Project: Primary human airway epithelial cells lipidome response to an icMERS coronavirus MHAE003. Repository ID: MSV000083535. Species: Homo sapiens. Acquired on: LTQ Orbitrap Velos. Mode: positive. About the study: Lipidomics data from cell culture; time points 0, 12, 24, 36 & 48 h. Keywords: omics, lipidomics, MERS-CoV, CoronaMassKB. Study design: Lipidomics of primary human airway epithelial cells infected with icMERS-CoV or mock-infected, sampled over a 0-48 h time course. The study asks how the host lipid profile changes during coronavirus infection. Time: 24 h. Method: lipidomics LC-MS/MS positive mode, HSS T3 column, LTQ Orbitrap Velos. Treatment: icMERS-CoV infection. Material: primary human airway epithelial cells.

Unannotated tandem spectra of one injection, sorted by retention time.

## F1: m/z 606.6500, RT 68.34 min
266.3248; 48 | 547.7872; 55 | 548.7705; 164 | 556.8704; 60 | 563.8818; 60 | 564.7792; 61 | 570.8482; 49 | 574.9138; 62 | 587.8106; 172 | 588.8449; 999 | 589.8489; 202

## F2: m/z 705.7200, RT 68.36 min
184.1461; 69 | 550.8766; 71 | 574.8073; 47 | 579.6603; 30 | 603.9711; 30 | 629.9150; 27 | 631.7716; 28 | 644.6498; 25 | 645.9031; 66 | 647.1276; 42 | 647.9397; 57 | 649.8276; 71 | 660.9560; 27 | 663.9167; 35 | 669.9055; 109 | 670.8939; 34 | 672.9799; 23 | 673.9118; 48 | 678.0096; 34 | 686.9103; 266 | 688.0031; 999 | 688.9949; 163

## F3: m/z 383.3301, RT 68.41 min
107.0746; 212 | 109.0436; 283 | 119.1167; 148 | 157.1248; 999 | 175.2256; 316 | 191.2166; 171 | 229.2619; 346 | 283.2730; 405 | 325.4034; 250 | 327.3018; 834 | 328.0958; 122

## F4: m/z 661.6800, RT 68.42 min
391.4312; 19 | 409.6955; 22 | 423.6802; 23 | 479.7054; 21 | 507.7766; 20 | 549.8158; 20 | 559.7960; 19 | 563.8049; 27 | 577.8281; 28 | 585.9693; 36 | 591.7849; 30 | 601.8815; 32 | 603.9725; 56 | 604.8616; 51 | 605.7858; 317 | 606.7809; 25 | 619.9106; 47 | 625.9112; 170 | 629.8795; 24 | 642.9423; 123 | 643.9333; 999 | 644.9262; 68

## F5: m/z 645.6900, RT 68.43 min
365.6710; 35 | 421.6552; 32 | 435.7135; 43 | 449.7245; 36 | 477.7749; 62 | 505.8088; 39 | 519.7950; 48 | 533.7920; 32 | 547.8389; 35 | 561.8504; 53 | 569.9213; 34 | 571.9683; 35 | 587.8668; 116 | 588.8608; 42 | 589.8324; 73 | 599.8895; 44 | 601.9576; 32 | 603.8491; 57 | 609.9172; 76 | 626.8765; 68 | 627.8872; 999 | 628.8728; 47

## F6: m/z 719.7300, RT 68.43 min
184.1656; 19 | 452.6968; 20 | 525.8671; 23 | 578.7686; 169 | 593.8711; 19 | 645.9832; 23 | 647.9946; 20 | 649.8312; 24 | 659.9312; 49 | 660.9280; 29 | 661.8877; 151 | 662.8577; 999 | 663.8585; 595 | 674.0007; 24 | 674.9667; 23 | 684.0193; 66 | 686.0690; 19 | 687.0065; 22 | 692.0146; 37 | 700.9943; 208 | 701.9836; 539 | 703.0026; 83

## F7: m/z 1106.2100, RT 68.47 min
296.3309; 31 | 297.3347; 27 | 535.5978; 12 | 552.6066; 499 | 553.6099; 999 | 554.6132; 495

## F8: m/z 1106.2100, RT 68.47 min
552.8126; 533 | 553.8108; 999 | 554.7990; 512 | 555.8105; 12

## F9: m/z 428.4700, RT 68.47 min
100.1118; 12 | 114.1271; 9 | 115.1304; 8 | 211.1243; 6 | 213.2384; 8 | 269.3025; 6 | 284.3214; 9 | 325.3593; 6 | 326.3688; 13 | 338.3778; 59 | 339.3808; 297 | 340.3844; 550 | 341.3935; 57 | 342.4004; 42 | 356.3898; 32 | 357.3914; 215 | 358.3948; 421 | 383.4471; 9 | 384.4464; 32 | 400.7338; 6 | 428.4730; 999

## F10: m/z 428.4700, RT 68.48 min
257.8156; 131 | 325.7018; 376 | 356.6565; 999 | 382.7689; 133 | 383.7201; 369 | 384.6588; 757 | 386.3317; 150

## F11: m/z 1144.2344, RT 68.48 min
487.5957; 52 | 529.6859; 120 | 539.6606; 76 | 541.5900; 108 | 552.8006; 367 | 554.7891; 61 | 557.6418; 474 | 559.5978; 122 | 566.8370; 550 | 568.7080; 54 | 578.9449; 378 | 582.1899; 51 | 582.8068; 70 | 583.6948; 120 | 585.8348; 161 | 592.8479; 999 | 611.7402; 50 | 1068.2543; 60 | 1084.4384; 112 | 1085.5311; 59 | 1112.4998; 52 | 1126.5311; 235

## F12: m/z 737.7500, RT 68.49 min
485.7277; 36 | 583.7145; 30 | 597.5305; 37 | 606.9229; 145 | 611.6501; 49 | 625.6565; 39 | 639.8132; 29 | 667.9148; 36 | 674.9982; 49 | 677.8638; 40 | 680.0356; 140 | 681.7909; 999 | 682.8149; 44 | 684.9773; 33 | 691.9813; 34 | 701.9358; 93 | 702.9882; 205 | 705.7092; 37 | 710.0702; 43 | 719.1935; 76 | 719.9624; 488 | 720.8839; 157

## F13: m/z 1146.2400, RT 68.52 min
487.5451; 70 | 529.6146; 49 | 538.8046; 52 | 552.8167; 494 | 553.8903; 79 | 559.3484; 77 | 561.6854; 148 | 566.8301; 64 | 567.8269; 51 | 580.8346; 96 | 585.7275; 56 | 587.7200; 54 | 592.8600; 64 | 593.9613; 89 | 594.8091; 999 | 608.8643; 103 | 622.8647; 74 | 1074.2307; 55 | 1086.4196; 45 | 1097.1652; 68 | 1114.2238; 356 | 1128.3500; 104

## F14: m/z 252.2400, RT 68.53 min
138.1452; 649 | 151.1477; 10 | 153.1749; 999 | 153.9334; 101 | 180.8608; 449 | 194.1924; 13 | 210.2585; 27

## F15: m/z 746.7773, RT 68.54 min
95.0856; 39 | 97.1009; 25 | 106.9126; 22 | 109.1010; 52 | 111.1171; 33 | 121.1013; 29 | 123.1168; 47 | 158.1244; 19 | 171.9991; 19 | 184.0731; 999 | 185.0766; 136 | 225.0186; 17 | 266.9522; 18 | 349.6539; 16 | 484.0156; 19 | 491.6542; 21 | 521.5796; 18 | 524.5645; 27 | 606.5543; 36 | 709.4326; 21 | 729.7471; 29

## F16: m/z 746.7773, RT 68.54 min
184.1400; 114 | 550.9121; 28 | 551.8035; 39 | 552.9136; 116 | 553.8431; 608 | 606.7563; 333 | 607.5859; 40 | 648.0309; 31 | 671.9333; 29 | 686.1161; 37 | 688.0593; 61 | 690.0488; 33 | 691.8397; 51 | 701.0880; 47 | 702.9004; 30 | 705.7374; 51 | 712.0686; 100 | 716.0233; 35 | 729.3004; 210 | 730.0302; 999 | 730.8959; 95 | 737.2206; 27

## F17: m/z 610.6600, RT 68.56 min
171.1127; 52 | 221.0830; 65 | 239.0934; 45 | 282.3150; 120 | 283.3177; 89 | 285.0096; 86 | 296.3305; 268 | 297.3340; 296 | 299.0605; 58 | 300.3254; 918 | 301.3288; 999 | 302.3318; 156 | 338.3767; 66 | 339.3812; 72 | 352.3931; 113 | 353.3971; 178 | 355.0692; 314 | 356.3878; 364 | 357.3914; 529 | 358.3960; 101 | 591.6644; 228 | 592.6703; 61

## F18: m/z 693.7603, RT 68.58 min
189.1657; 44 | 203.1611; 47 | 231.2327; 182 | 273.2759; 286 | 552.6911; 48 | 576.7455; 56 | 592.9280; 69 | 623.8246; 45 | 633.8847; 89 | 634.8937; 47 | 635.8411; 75 | 637.8446; 68 | 647.0029; 48 | 647.9618; 51 | 658.0547; 60 | 658.8652; 79 | 659.9705; 53 | 661.8441; 52 | 664.0358; 42 | 674.9531; 309 | 675.9147; 999 | 676.8871; 260

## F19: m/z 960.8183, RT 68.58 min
605.7247; 617 | 641.7139; 135 | 643.8384; 105 | 873.1284; 50 | 885.2992; 99 | 898.2609; 88 | 900.1952; 90 | 901.0427; 93 | 903.1691; 80 | 905.1810; 52 | 908.0778; 279 | 910.0070; 547 | 915.2142; 45 | 916.1184; 48 | 924.2344; 48 | 925.2186; 79 | 926.0436; 729 | 926.9286; 54 | 928.2158; 52 | 942.2410; 277 | 943.1243; 702 | 944.0646; 999

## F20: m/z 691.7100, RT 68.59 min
271.3263; 38 | 407.6501; 80 | 550.7068; 40 | 578.7961; 38 | 631.0562; 40 | 631.9494; 36 | 633.0148; 38 | 633.9175; 37 | 634.9424; 49 | 635.7913; 102 | 644.8804; 110 | 646.0287; 31 | 646.9383; 40 | 648.9236; 52 | 649.9423; 67 | 654.9910; 32 | 655.9883; 62 | 662.9445; 30 | 663.9677; 45 | 672.9096; 341 | 673.9320; 999 | 674.8962; 199

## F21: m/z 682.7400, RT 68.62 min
283.3462; 10 | 297.3575; 13 | 356.7167; 31 | 550.8032; 17 | 551.8211; 68 | 577.9079; 13 | 585.9492; 10 | 599.8954; 11 | 603.8881; 13 | 607.7999; 11 | 623.3020; 12 | 626.2821; 30 | 626.9196; 18 | 630.0490; 20 | 634.0119; 21 | 636.7751; 12 | 646.9351; 109 | 647.9852; 218 | 664.0083; 98 | 664.9065; 999 | 665.9283; 115

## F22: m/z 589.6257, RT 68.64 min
151.1600; 76 | 183.1849; 19 | 193.2348; 51 | 220.9626; 17 | 435.6890; 48 | 449.7211; 40 | 463.7231; 61 | 491.7413; 36 | 505.8134; 60 | 519.8498; 36 | 530.5578; 18 | 531.6843; 60 | 533.7717; 72 | 543.9371; 35 | 547.5921; 18 | 553.7925; 83 | 557.7352; 22 | 559.7980; 35 | 560.9218; 27 | 561.7296; 18 | 571.7723; 999 | 572.8081; 131

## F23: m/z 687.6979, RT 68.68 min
319.3661; 215 | 477.7440; 47 | 491.6649; 60 | 505.6747; 59 | 519.7993; 45 | 533.7718; 48 | 554.8602; 83 | 555.8760; 174 | 561.8138; 55 | 571.7971; 66 | 585.9077; 48 | 589.9212; 51 | 603.8738; 67 | 611.9193; 46 | 613.8860; 46 | 627.8647; 181 | 629.9548; 124 | 631.7971; 69 | 651.9812; 112 | 669.0843; 171 | 669.9287; 999 | 670.8729; 58

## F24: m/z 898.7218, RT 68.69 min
184.0999; 999 | 551.7927; 48 | 603.8182; 50 | 613.7308; 54 | 616.7162; 69 | 641.7634; 51 | 643.7148; 49 | 644.6871; 80 | 711.8755; 49 | 713.9476; 183 | 739.9366; 82 | 785.9747; 60 | 825.1268; 46 | 839.0642; 85 | 839.9563; 128 | 841.0729; 145 | 843.0823; 53 | 854.1160; 50 | 867.1716; 68 | 880.1921; 594 | 881.0925; 929 | 881.9574; 83

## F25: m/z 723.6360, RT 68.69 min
578.7994; 208 | 592.9299; 53 | 596.5852; 88 | 597.7402; 57 | 606.7427; 123 | 607.8248; 51 | 625.8169; 102 | 660.0568; 78 | 660.9336; 62 | 663.0038; 157 | 663.9395; 153 | 665.7745; 87 | 666.8534; 99 | 667.8456; 225 | 677.1593; 62 | 679.7753; 93 | 687.1324; 92 | 688.1531; 94 | 688.9183; 59 | 704.9404; 607 | 705.8889; 999 | 706.8112; 270

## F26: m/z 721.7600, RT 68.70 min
184.1779; 83 | 323.4021; 44 | 538.9495; 49 | 553.8130; 42 | 594.9226; 45 | 595.6124; 190 | 596.5168; 54 | 623.6721; 45 | 660.8485; 54 | 661.8600; 98 | 662.9607; 194 | 663.8652; 106 | 664.8900; 104 | 665.9515; 122 | 674.9376; 50 | 675.8441; 51 | 679.7369; 80 | 685.9358; 125 | 687.0277; 87 | 702.9783; 515 | 703.9664; 999 | 704.9204; 314

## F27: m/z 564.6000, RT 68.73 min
95.0856; 21 | 97.1013; 16 | 109.1012; 19 | 123.1169; 11 | 270.2795; 18 | 282.3156; 146 | 298.3105; 999 | 308.3310; 29 | 326.3415; 167 | 354.3727; 25 | 520.5823; 15 | 546.6024; 10

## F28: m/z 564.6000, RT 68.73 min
239.2191; 66 | 283.1147; 105 | 299.0452; 999 | 327.3248; 87 | 491.7766; 64 | 520.6563; 196 | 535.8484; 96 | 545.7603; 184 | 546.8450; 558 | 547.6942; 203

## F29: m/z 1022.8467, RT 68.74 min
305.3804; 56 | 408.4398; 85 | 436.4276; 445 | 464.4693; 467 | 541.7502; 35 | 559.0372; 40 | 559.6888; 701 | 569.7685; 57 | 587.6761; 999 | 614.7182; 32 | 615.7532; 221 | 658.7296; 46 | 684.7665; 313 | 686.8623; 67 | 712.3026; 36 | 712.9115; 316 | 740.7285; 178 | 756.7994; 198 | 768.7657; 43 | 782.8633; 40 | 1004.2031; 64 | 1005.1406; 297

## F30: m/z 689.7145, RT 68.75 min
534.8960; 23 | 549.7271; 63 | 576.8795; 25 | 577.8149; 50 | 619.0264; 26 | 630.8582; 42 | 631.8516; 25 | 632.9352; 68 | 633.8280; 41 | 634.8214; 91 | 645.0914; 36 | 645.9847; 23 | 648.8856; 46 | 653.9550; 29 | 654.9359; 151 | 657.9909; 22 | 658.9976; 55 | 661.0812; 37 | 662.9958; 68 | 671.9493; 256 | 672.9240; 999 | 673.9136; 190

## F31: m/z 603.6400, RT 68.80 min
135.1361; 36 | 266.2950; 34 | 421.7653; 32 | 435.7239; 57 | 449.7064; 31 | 463.7846; 51 | 477.7161; 32 | 491.7025; 42 | 519.8485; 54 | 529.8404; 85 | 533.8159; 51 | 545.7608; 122 | 546.7714; 32 | 547.8477; 44 | 557.8423; 29 | 559.8597; 36 | 561.9680; 53 | 567.9431; 59 | 575.9880; 49 | 584.8662; 89 | 585.8496; 999 | 586.8016; 171

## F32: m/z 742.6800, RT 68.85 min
467.5508; 277 | 468.5642; 730 | 469.5688; 684 | 470.5530; 55 | 495.5851; 354 | 523.6562; 174 | 524.6384; 814 | 525.6526; 999 | 551.7769; 40 | 552.6881; 169 | 553.6404; 232 | 601.6255; 213 | 681.9261; 44 | 683.0367; 54 | 683.8992; 129 | 684.9230; 91 | 685.8149; 62 | 686.8337; 96 | 700.9598; 46 | 723.9498; 498 | 724.9377; 748 | 725.8134; 81

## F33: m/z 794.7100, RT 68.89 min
493.7074; 118 | 494.6695; 350 | 521.6733; 269 | 522.6826; 911 | 523.6774; 999 | 524.6019; 56 | 547.6823; 78 | 548.6951; 335 | 549.6913; 506 | 550.7036; 79 | 551.7139; 89 | 562.9753; 31 | 575.7695; 55 | 576.7391; 223 | 577.7402; 368 | 605.7977; 32 | 608.9924; 58 | 682.8400; 40 | 737.9081; 86 | 738.8506; 810 | 777.0769; 115 | 777.9503; 466

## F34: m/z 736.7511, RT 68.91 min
299.3100; 41 | 313.3814; 41 | 383.4084; 60 | 397.3084; 57 | 467.4935; 47 | 480.7381; 111 | 610.7181; 47 | 664.0056; 48 | 672.9475; 32 | 673.9067; 316 | 676.8654; 41 | 678.9290; 57 | 679.8529; 34 | 681.0328; 62 | 681.8307; 38 | 691.1066; 35 | 693.5037; 32 | 701.0146; 117 | 701.9266; 198 | 718.1381; 134 | 718.9600; 999 | 719.9318; 401

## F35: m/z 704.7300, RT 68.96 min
184.1470; 46 | 364.2744; 43 | 365.4524; 52 | 366.4230; 27 | 438.7010; 24 | 520.7714; 24 | 548.8210; 21 | 590.9735; 36 | 606.9216; 23 | 633.0063; 24 | 644.7083; 41 | 646.9016; 64 | 648.8542; 106 | 662.9590; 33 | 668.0150; 26 | 668.9711; 102 | 669.9770; 49 | 672.9965; 26 | 677.0790; 29 | 686.0327; 123 | 686.9669; 999 | 687.8877; 562

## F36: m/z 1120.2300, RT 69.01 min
254.2847; 36 | 282.3163; 33 | 283.3211; 22 | 296.3310; 226 | 297.3353; 129 | 300.3250; 40 | 352.3950; 29 | 353.3968; 48 | 534.5974; 27 | 535.6015; 53 | 548.6162; 28 | 549.6147; 53 | 552.6067; 539 | 553.6106; 999 | 554.6129; 474 | 566.6230; 415 | 567.6265; 979 | 568.6301; 519 | 808.8418; 21 | 843.8256; 21 | 904.4843; 19 | 1092.5229; 19

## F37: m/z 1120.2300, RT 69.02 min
552.7950; 465 | 553.8158; 914 | 554.8100; 473 | 566.8325; 455 | 567.8262; 999 | 568.8146; 548 | 1060.3656; 14 | 1102.3351; 21

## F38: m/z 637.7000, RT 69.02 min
259.3036; 316 | 573.8757; 32 | 576.9080; 30 | 581.5935; 130 | 590.9945; 39 | 591.8234; 862 | 592.8113; 43 | 602.8542; 58 | 607.7944; 49 | 608.8574; 29 | 609.8532; 70 | 618.9163; 249 | 619.8514; 999 | 620.8443; 401

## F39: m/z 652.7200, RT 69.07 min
95.0854; 22 | 109.1008; 18 | 267.2674; 73 | 268.2712; 92 | 269.2752; 27 | 282.3152; 45 | 295.2993; 660 | 296.3026; 999 | 297.3057; 380 | 323.3304; 536 | 324.3340; 950 | 325.3370; 484 | 328.3579; 61 | 329.3610; 60 | 330.3654; 26 | 351.3604; 26 | 352.3667; 81 | 353.3682; 55 | 356.3876; 48 | 357.3914; 51 | 358.3963; 20 | 634.6772; 72

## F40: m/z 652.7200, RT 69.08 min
268.3191; 63 | 295.3613; 783 | 296.3664; 999 | 297.3625; 315 | 298.1899; 22 | 492.8570; 41 | 526.7087; 40 | 564.8511; 48 | 589.9554; 32 | 592.6873; 25 | 596.7206; 72 | 606.8817; 65 | 616.7280; 47 | 634.0089; 152 | 634.8827; 471 | 635.7869; 73

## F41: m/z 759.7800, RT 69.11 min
184.1208; 163 | 185.1696; 29 | 504.0176; 56 | 517.7040; 25 | 518.9115; 22 | 531.6953; 87 | 545.7266; 27 | 627.9872; 22 | 642.9139; 40 | 685.9517; 40 | 700.0316; 62 | 702.0372; 58 | 702.9957; 33 | 703.8746; 222 | 711.8414; 25 | 714.0405; 178 | 724.0208; 92 | 728.0278; 44 | 730.0411; 24 | 741.3180; 130 | 741.9846; 999 | 743.0432; 42

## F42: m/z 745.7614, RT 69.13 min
184.1880; 31 | 462.6569; 25 | 603.8407; 27 | 604.7474; 260 | 629.6239; 19 | 643.9492; 24 | 659.9492; 20 | 672.0162; 31 | 685.9633; 58 | 687.0225; 37 | 687.9459; 51 | 688.8977; 27 | 689.8708; 999 | 690.7637; 31 | 699.7592; 34 | 702.0070; 27 | 704.0398; 30 | 709.9998; 121 | 713.9708; 33 | 727.0059; 93 | 727.9896; 994 | 728.9698; 40

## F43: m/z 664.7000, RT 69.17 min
368.6592; 13 | 411.7045; 13 | 520.7751; 14 | 534.9042; 13 | 538.9338; 42 | 551.6669; 25 | 552.5510; 121 | 590.9947; 15 | 605.0032; 18 | 606.8271; 133 | 607.7060; 124 | 608.6383; 999 | 609.7927; 13 | 611.9314; 28 | 618.9085; 59 | 621.9523; 16 | 628.9236; 38 | 629.8869; 246 | 635.0537; 34 | 646.0033; 82 | 646.9430; 494 | 647.8948; 143

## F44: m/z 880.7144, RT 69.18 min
197.1270; 157 | 399.3960; 60 | 455.4021; 127 | 535.6442; 125 | 547.6677; 64 | 566.8634; 81 | 581.5896; 133 | 585.7062; 109 | 599.6639; 69 | 609.6770; 71 | 637.7086; 83 | 643.4766; 76 | 657.6227; 94 | 713.6257; 99 | 739.8561; 144 | 769.8372; 72 | 824.0385; 144 | 825.0015; 285 | 846.1566; 108 | 862.2371; 234 | 863.1504; 386 | 863.9426; 999

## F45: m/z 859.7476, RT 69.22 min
547.7863; 66 | 603.8382; 57 | 674.9564; 141 | 719.0176; 56 | 728.0873; 68 | 747.1720; 39 | 772.0452; 54 | 782.0179; 40 | 786.0988; 78 | 800.0902; 213 | 802.0626; 253 | 803.0803; 66 | 804.0962; 158 | 813.0980; 44 | 814.1255; 55 | 816.2352; 40 | 824.0912; 64 | 828.1558; 98 | 841.1427; 313 | 842.1392; 999 | 843.0770; 219 | 843.9011; 46

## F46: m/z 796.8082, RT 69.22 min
109.1013; 11 | 113.0597; 31 | 131.0699; 44 | 184.0731; 54 | 627.4915; 13 | 628.4921; 79 | 683.5517; 186 | 684.5555; 999 | 739.6093; 52 | 740.6173; 612

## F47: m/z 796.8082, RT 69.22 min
524.8098; 15 | 569.7023; 12 | 683.8593; 15 | 684.9298; 83 | 739.9121; 103 | 740.8807; 999 | 741.9196; 26 | 779.0242; 34 | 779.8929; 13

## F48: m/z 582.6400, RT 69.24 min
352.6504; 36 | 563.9786; 999 | 564.9226; 49

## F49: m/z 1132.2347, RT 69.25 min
296.3312; 54 | 324.3623; 13 | 552.6065; 999 | 566.6223; 118 | 580.6380; 997

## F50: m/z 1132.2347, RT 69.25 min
552.8137; 914 | 553.7621; 29 | 566.8570; 104 | 580.8466; 999 | 581.5850; 46

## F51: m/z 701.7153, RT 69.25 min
95.0855; 696 | 97.1012; 476 | 109.1012; 999 | 111.1168; 404 | 113.0597; 617 | 121.1011; 211 | 123.0804; 205 | 123.1168; 845 | 125.1324; 196 | 127.0752; 180 | 135.1168; 152 | 137.0959; 305 | 137.1323; 585 | 141.0909; 138 | 149.1323; 173 | 151.1115; 198 | 151.1479; 469 | 155.1066; 279 | 165.1637; 217 | 179.1432; 154 | 683.7076; 218 | 701.7228; 975

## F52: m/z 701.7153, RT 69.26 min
407.7016; 78 | 435.7466; 51 | 477.7101; 57 | 491.6606; 71 | 505.6899; 47 | 519.6973; 46 | 533.7958; 58 | 547.8680; 52 | 561.7751; 51 | 575.8192; 58 | 589.9462; 32 | 603.8774; 38 | 617.8432; 63 | 631.8889; 40 | 641.9677; 41 | 643.9077; 72 | 645.9076; 74 | 655.9807; 48 | 665.9908; 99 | 682.9993; 90 | 683.9949; 999 | 685.0580; 37

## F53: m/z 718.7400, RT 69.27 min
184.0918; 26 | 524.8776; 24 | 574.7936; 13 | 577.7150; 257 | 578.4800; 13 | 644.9872; 11 | 658.9998; 18 | 660.0710; 14 | 660.9406; 37 | 661.9282; 35 | 662.8817; 82 | 665.7579; 11 | 672.9365; 21 | 681.8640; 13 | 683.0736; 17 | 683.9148; 97 | 685.9812; 16 | 686.8762; 27 | 691.0447; 23 | 700.0663; 110 | 700.9749; 376 | 701.9293; 999

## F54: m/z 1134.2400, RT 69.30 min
296.3305; 63 | 297.3342; 44 | 324.3623; 12 | 325.3650; 13 | 534.5956; 10 | 535.5989; 14 | 552.6067; 513 | 553.6099; 999 | 554.6133; 457 | 563.6282; 15 | 564.6351; 11 | 567.6266; 18 | 580.6381; 456 | 581.6409; 978 | 582.6444; 533

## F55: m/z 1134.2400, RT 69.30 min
552.8278; 492 | 553.7955; 913 | 554.7806; 459 | 555.7930; 14 | 567.7695; 15 | 580.8655; 488 | 581.8275; 999 | 582.8127; 548 | 583.7203; 17

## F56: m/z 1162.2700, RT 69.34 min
296.3301; 10 | 324.3655; 12 | 562.6265; 15 | 563.6298; 10 | 580.6382; 510 | 581.6412; 999 | 582.6444; 500

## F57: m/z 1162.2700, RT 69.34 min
580.8438; 491 | 581.8429; 999 | 582.8507; 533

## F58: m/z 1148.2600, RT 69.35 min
153.0135; 54 | 153.9178; 50 | 161.1239; 68 | 230.0109; 58 | 296.8082; 63 | 297.0473; 63 | 424.2973; 51 | 456.9315; 51 | 551.2152; 64 | 566.6229; 457 | 567.6263; 988 | 568.6298; 381 | 580.6375; 441 | 581.6417; 999 | 582.6447; 475 | 685.0135; 61 | 700.3283; 63 | 743.7637; 50 | 1061.5599; 58

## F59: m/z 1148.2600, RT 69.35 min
549.8760; 11 | 553.9052; 10 | 566.8839; 523 | 567.8560; 968 | 568.8398; 515 | 569.9105; 14 | 580.9084; 509 | 581.8770; 999 | 582.8748; 586 | 583.7901; 16 | 1130.2719; 11

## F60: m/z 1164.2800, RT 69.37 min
296.3302; 11 | 297.3344; 10 | 324.3603; 11 | 325.3645; 10 | 563.6324; 14 | 564.6363; 16 | 565.6344; 14 | 580.6384; 150 | 581.6413; 618 | 582.6447; 999 | 583.6483; 654 | 584.6511; 163

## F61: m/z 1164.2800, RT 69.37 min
580.8925; 165 | 581.8743; 683 | 582.8574; 999 | 583.8311; 690 | 584.8298; 183

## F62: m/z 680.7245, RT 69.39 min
201.2426; 281 | 550.8370; 54 | 564.9381; 62 | 578.8298; 95 | 605.6848; 90 | 624.8643; 258 | 628.0720; 63 | 644.9081; 176 | 645.9608; 252 | 662.0129; 270 | 663.0045; 771 | 663.9456; 999

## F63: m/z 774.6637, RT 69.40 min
580.8993; 999 | 582.0028; 37 | 589.9030; 16 | 633.8473; 31 | 646.9880; 14 | 714.0873; 12 | 714.9774; 13 | 716.0370; 19 | 717.0161; 24 | 718.0908; 18 | 718.9303; 11 | 729.1141; 11 | 731.0864; 12 | 738.1454; 17 | 739.1411; 32 | 743.0642; 14 | 756.1050; 112 | 757.0911; 243 | 758.1130; 26
